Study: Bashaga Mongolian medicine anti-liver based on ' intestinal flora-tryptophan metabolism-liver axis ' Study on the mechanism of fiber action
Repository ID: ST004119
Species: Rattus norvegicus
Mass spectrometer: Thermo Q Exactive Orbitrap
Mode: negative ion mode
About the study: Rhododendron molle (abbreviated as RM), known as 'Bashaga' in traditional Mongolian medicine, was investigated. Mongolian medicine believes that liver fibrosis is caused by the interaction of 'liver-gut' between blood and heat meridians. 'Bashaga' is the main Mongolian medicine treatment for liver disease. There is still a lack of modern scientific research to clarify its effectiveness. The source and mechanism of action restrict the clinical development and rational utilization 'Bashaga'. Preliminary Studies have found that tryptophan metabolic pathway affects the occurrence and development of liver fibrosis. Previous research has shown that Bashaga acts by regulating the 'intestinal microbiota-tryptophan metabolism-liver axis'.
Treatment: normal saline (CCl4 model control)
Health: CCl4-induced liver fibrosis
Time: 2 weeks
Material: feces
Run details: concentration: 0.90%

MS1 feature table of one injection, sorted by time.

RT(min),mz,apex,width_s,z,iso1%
3.43,252.0335,1.7e5,13,-,-
3.43,309.1456,1.7e5,13,-,-
3.43,244.0699,1.5e5,17,-,-
3.43,291.1814,1.5e5,9,-,-
3.43,425.2185,1.3e5,49,-,-
3.43,227.0922,1.2e5,30,-,-
3.43,491.1959,1.1e5,21,-,-
3.43,443.1745,1.1e5,17,-,-
3.43,468.2474,1.1e5,15,-,-
3.43,227.0668,1.1e5,13,-,-
3.43,236.0721,1.0e5,15,-,-
3.43,545.2617,9.8e4,17,-,-
3.47,471.2422,5.2e5,9,-,-
3.47,450.2976,3.5e5,11,-,-
3.47,263.0961,3.4e5,13,-,-
3.47,375.1089,3.4e5,13,-,-
3.47,391.1406,3.3e5,17,-,-
3.47,419.2110,3.2e5,17,-,-
3.47,429.1587,3.2e5,23,-,-
3.47,579.1507,3.1e5,9,-,-
3.47,353.1274,3.0e5,11,-,-
3.47,431.1738,2.8e5,58,-,-
3.47,405.2496,2.8e5,32,-,-
3.47,297.1342,2.3e5,36,-,-
3.47,465.1797,2.3e5,23,-,-
3.47,487.0340,2.3e5,9,-,-
3.47,335.1172,2.2e5,28,-,-
3.47,537.3278,2.2e5,9,-,-
3.47,473.1854,2.2e5,30,-,-
3.47,171.1018,2.0e5,9,-,-
3.47,375.2026,1.9e5,30,-,-
3.47,503.0289,1.9e5,9,-,-
3.47,530.2538,1.8e5,13,-,-
3.47,309.1354,1.4e5,9,-,-
3.47,373.0939,1.3e5,9,-,-
3.47,421.2810,1.3e5,28,-,-
3.47,327.0905,1.2e5,19,-,-
3.47,301.1108,1.1e5,34,-,-
3.47,315.1451,1.1e5,19,-,-
3.47,388.1527,1.1e5,13,-,-
